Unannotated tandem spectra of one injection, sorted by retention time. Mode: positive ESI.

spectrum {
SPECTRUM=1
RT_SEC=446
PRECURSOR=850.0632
m/z, relative abundance [%]
125.0288, 13
184.8955, 7
223.0685, 7
240.9865, 17
259.1213, 13
267.0085, 11
319.9327, 27
320.9270, 15
350.8149, 13
370.9062, 17
401.1533, 13
412.8022, 10
445.0816, 18
454.9307, 10
471.7047, 14
482.9831, 10
497.2780, 18
519.2535, 9
520.2625, 14
543.9890, 12
544.9904, 14
563.9598, 11
568.9763, 6
587.6105, 16
612.9652, 13
635.1951, 10
664.9032, 12
675.9877, 16
697.0213, 4
716.4679, 8
719.1309, 7
803.2839, 11
808.0021, 100
808.9982, 11
809.9876, 14
838.2004, 6
}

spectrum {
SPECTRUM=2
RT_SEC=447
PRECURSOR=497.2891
m/z, relative abundance [%]
226.2154, 23
252.1690, 34
255.0733, 16
304.1651, 38
333.2748, 29
360.7177, 20
365.1687, 45
385.1561, 27
400.7206, 24
408.6920, 20
410.2838, 28
430.1261, 28
441.1575, 17
441.2198, 100
442.2242, 36
474.9597, 22
495.2114, 30
}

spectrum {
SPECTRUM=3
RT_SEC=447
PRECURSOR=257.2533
m/z, relative abundance [%]
99.0837, 30
157.8850, 19
173.1174, 19
197.9678, 4
233.8933, 14
239.2313, 10
240.1978, 19
241.2649, 28
253.9111, 17
257.2502, 100
}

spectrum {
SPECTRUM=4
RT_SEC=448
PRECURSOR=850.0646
m/z, relative abundance [%]
174.9854, 12
226.9839, 12
227.0629, 20
227.9329, 12
245.9326, 13
248.9142, 10
291.1942, 17
291.9278, 12
354.9747, 10
361.2378, 20
445.1304, 9
455.3287, 16
508.6200, 15
519.2667, 36
538.7486, 6
542.9361, 11
543.9695, 6
562.8756, 6
564.9308, 14
565.2916, 12
587.0266, 8
635.9600, 15
642.2333, 8
675.9904, 20
676.9867, 9
709.5854, 11
741.0259, 10
747.0750, 5
808.0079, 100
810.0037, 14
816.9730, 7
831.0740, 6
847.0402, 8
850.0637, 41
}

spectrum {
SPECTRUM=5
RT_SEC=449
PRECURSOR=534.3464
m/z, relative abundance [%]
180.9265, 14
207.0134, 14
251.0449, 59
262.1150, 21
271.0498, 13
280.2626, 9
297.9291, 17
307.1168, 37
313.7564, 6
320.8631, 13
363.1750, 100
364.1788, 40
369.2803, 17
419.2406, 52
420.2280, 17
457.3185, 16
475.2986, 76
476.2740, 19
492.7257, 10
497.2773, 15
497.3026, 20
531.3942, 20
}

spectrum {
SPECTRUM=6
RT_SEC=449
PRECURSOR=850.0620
m/z, relative abundance [%]
162.9083, 10
185.0659, 14
228.9126, 22
236.9617, 19
239.9616, 14
285.8248, 14
316.2000, 14
318.9743, 13
356.0848, 10
380.0233, 3
388.9753, 15
390.0061, 13
393.0010, 14
432.9406, 13
441.9812, 18
504.6794, 13
510.7909, 16
515.5140, 4
519.2690, 25
523.9457, 6
538.2754, 10
588.6585, 13
590.5624, 9
648.9531, 11
655.9866, 7
667.7559, 8
675.9741, 11
686.5334, 10
691.1285, 8
808.0012, 100
808.9614, 11
846.9830, 9
}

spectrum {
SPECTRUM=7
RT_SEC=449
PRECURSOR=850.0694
m/z, relative abundance [%]
168.1017, 4
232.9256, 11
235.1079, 12
255.2154, 25
267.0025, 4
285.1078, 18
299.9252, 17
306.7108, 11
327.9452, 12
328.1228, 13
348.9677, 22
351.1936, 12
474.6888, 14
519.2578, 17
544.9728, 11
563.3509, 9
563.9524, 14
642.6239, 12
657.5550, 15
692.7709, 15
695.9962, 8
713.2554, 8
716.6030, 15
757.4182, 6
760.1899, 11
768.0093, 11
808.0013, 100
808.9858, 25
809.4680, 4
831.2036, 8
}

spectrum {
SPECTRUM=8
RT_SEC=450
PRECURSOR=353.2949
m/z, relative abundance [%]
128.1092, 47
147.0819, 68
243.2042, 32
282.1570, 56
295.1436, 44
313.2993, 36
331.3084, 100
332.3051, 57
349.3087, 32
351.1350, 27
351.2195, 32
}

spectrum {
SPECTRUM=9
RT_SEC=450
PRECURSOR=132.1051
m/z, relative abundance [%]
86.0974, 50
111.0215, 21
116.9714, 19
132.1033, 100
}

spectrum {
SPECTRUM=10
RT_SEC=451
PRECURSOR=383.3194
m/z, relative abundance [%]
124.0780, 67
155.0202, 75
169.1534, 17
179.1791, 73
190.9244, 61
201.0095, 16
237.1008, 32
252.1245, 35
277.2286, 22
283.2635, 100
299.1221, 67
336.2209, 35
341.1622, 52
358.1427, 42
359.1870, 72
360.7840, 42
363.1824, 49
381.1459, 44
381.1984, 45
381.3007, 36
381.3980, 14
}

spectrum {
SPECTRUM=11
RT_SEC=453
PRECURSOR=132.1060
m/z, relative abundance [%]
86.0967, 51
87.1002, 7
101.0118, 6
106.0022, 8
112.0178, 10
117.9641, 6
132.1030, 100
}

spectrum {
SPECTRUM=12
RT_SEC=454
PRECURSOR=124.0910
m/z, relative abundance [%]
124.0406, 30
124.0862, 100
}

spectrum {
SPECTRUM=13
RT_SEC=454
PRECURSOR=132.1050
m/z, relative abundance [%]
86.0970, 61
101.0086, 18
111.0195, 22
112.0224, 10
132.1021, 100
}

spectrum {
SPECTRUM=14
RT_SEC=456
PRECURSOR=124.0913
m/z, relative abundance [%]
124.0406, 11
124.0881, 100
124.2092, 1
}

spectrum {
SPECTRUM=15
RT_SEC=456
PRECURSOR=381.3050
m/z, relative abundance [%]
85.1000, 83
119.0910, 39
196.0752, 100
205.0921, 76
273.1718, 87
319.2571, 22
}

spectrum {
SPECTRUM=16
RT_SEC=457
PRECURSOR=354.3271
m/z, relative abundance [%]
95.0147, 21
97.1010, 12
101.0445, 17
129.0703, 17
154.0500, 19
173.1416, 12
211.0394, 11
221.1157, 19
249.1793, 18
313.2934, 11
314.2972, 10
331.1661, 8
331.2678, 11
331.2995, 100
332.3026, 36
333.3207, 11
349.3096, 13
352.2857, 8
352.3192, 12
}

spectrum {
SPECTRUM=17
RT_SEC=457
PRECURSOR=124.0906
m/z, relative abundance [%]
123.0502, 2
123.0734, 15
123.0931, 24
124.0340, 21
124.0889, 100
}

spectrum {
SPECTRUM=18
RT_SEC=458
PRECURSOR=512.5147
m/z, relative abundance [%]
169.0415, 57
256.2619, 98
270.8696, 75
283.2751, 100
284.2773, 58
293.7529, 19
310.1404, 89
381.3201, 50
489.1680, 64
493.4048, 48
505.1847, 35
}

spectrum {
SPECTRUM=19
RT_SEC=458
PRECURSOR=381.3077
m/z, relative abundance [%]
173.1116, 100
191.0706, 70
215.8895, 90
265.1385, 77
279.1171, 76
363.3432, 56
364.7891, 43
379.3018, 85
}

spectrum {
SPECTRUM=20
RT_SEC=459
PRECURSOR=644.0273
m/z, relative abundance [%]
191.8978, 50
244.0032, 66
285.8264, 100
312.9753, 59
315.1402, 54
327.7422, 88
402.7476, 52
403.2014, 57
426.8136, 38
462.2781, 53
498.3831, 54
519.2629, 41
556.7167, 37
609.1430, 30
641.4171, 36
}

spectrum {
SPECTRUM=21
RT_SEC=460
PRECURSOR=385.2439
m/z, relative abundance [%]
124.1246, 13
233.2306, 21
238.1517, 10
251.1343, 14
302.8167, 11
338.3468, 38
356.3550, 18
364.0473, 11
383.2082, 15
383.2482, 11
385.2399, 100
}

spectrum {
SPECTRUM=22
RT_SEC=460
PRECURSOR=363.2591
m/z, relative abundance [%]
149.0204, 100
239.0626, 29
303.2319, 22
344.9951, 4
361.3120, 29
}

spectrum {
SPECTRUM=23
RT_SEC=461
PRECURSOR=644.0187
m/z, relative abundance [%]
80.9425, 16
101.0629, 16
172.9426, 13
216.0058, 38
281.1368, 33
282.0761, 18
285.1053, 20
320.2292, 12
384.7572, 23
413.6944, 5
437.1969, 28
480.2363, 16
500.3962, 18
551.2770, 4
555.7601, 11
557.0507, 18
603.0822, 12
626.6851, 12
641.4047, 15
641.4631, 13
644.0173, 100
}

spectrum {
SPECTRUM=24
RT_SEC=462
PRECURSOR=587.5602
m/z, relative abundance [%]
139.1148, 100
284.8116, 46
289.1115, 68
411.0696, 43
418.2575, 56
441.8757, 41
450.8792, 69
502.3551, 59
540.0895, 30
568.0134, 72
}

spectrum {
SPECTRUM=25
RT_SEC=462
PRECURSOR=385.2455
m/z, relative abundance [%]
143.0094, 74
186.9049, 65
197.0827, 25
242.0947, 45
255.2563, 92
277.8618, 22
293.2637, 47
327.1548, 58
339.3310, 100
383.3131, 34
383.3752, 50
}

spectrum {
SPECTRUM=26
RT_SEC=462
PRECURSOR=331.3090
m/z, relative abundance [%]
99.0641, 84
155.0692, 76
163.1512, 75
167.8023, 79
201.1840, 68
219.8848, 51
239.9704, 76
263.0965, 78
265.7987, 21
296.2774, 58
302.8188, 74
312.0402, 53
313.2181, 49
313.2864, 42
329.2046, 25
329.2550, 100
}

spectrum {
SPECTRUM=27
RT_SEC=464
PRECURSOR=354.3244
m/z, relative abundance [%]
82.9447, 8
99.0635, 15
99.1164, 9
101.0582, 9
111.0632, 9
113.0800, 14
117.0732, 7
119.0815, 8
131.0900, 10
147.0831, 13
181.0951, 3
181.1266, 5
209.1066, 5
215.9986, 14
222.0522, 7
231.1431, 8
238.1081, 6
313.2864, 28
314.2920, 9
329.8056, 6
331.2998, 84
332.3020, 40
349.3159, 12
354.3217, 100
}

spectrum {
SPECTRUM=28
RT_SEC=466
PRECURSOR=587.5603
m/z, relative abundance [%]
175.9747, 73
183.1194, 52
229.0484, 100
291.1607, 69
308.2896, 76
311.2577, 81
313.7497, 20
316.1505, 46
316.7581, 12
394.9006, 83
414.9559, 57
421.1868, 68
441.9636, 74
452.8348, 53
529.3574, 49
542.6649, 97
564.7477, 46
586.0509, 76
}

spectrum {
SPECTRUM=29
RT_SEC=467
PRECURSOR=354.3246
m/z, relative abundance [%]
111.0670, 15
180.8744, 11
184.0765, 14
231.1433, 13
238.0704, 11
268.9799, 18
295.2847, 24
301.2609, 12
313.2882, 52
321.3276, 16
323.9104, 13
326.2787, 21
331.2546, 10
331.3070, 100
331.7308, 3
331.8748, 21
332.3074, 18
333.2991, 20
335.2337, 8
349.3162, 18
350.3223, 21
354.3199, 94
}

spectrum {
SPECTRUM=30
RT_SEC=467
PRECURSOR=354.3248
m/z, relative abundance [%]
101.0412, 10
121.0701, 7
129.0719, 15
131.0885, 8
132.0934, 9
149.0984, 12
173.9861, 9
187.1458, 9
237.0057, 9
287.1973, 6
291.9402, 14
295.2755, 4
310.3180, 6
313.2896, 34
313.3792, 10
314.2860, 9
314.3060, 8
331.2991, 100
332.3102, 34
333.2743, 9
333.3035, 17
334.2324, 9
335.2459, 3
339.2667, 12
352.2177, 10
354.3219, 92
}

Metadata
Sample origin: Homo sapiens
Instrument: maXis
Study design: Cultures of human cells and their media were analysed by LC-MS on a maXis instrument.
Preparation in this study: Extraction followed a lab SOP for saliva extraction; LC-MS/MS on a maXis instrument.
Material: cell culture
Method: maXis
Title: Human cell cultures
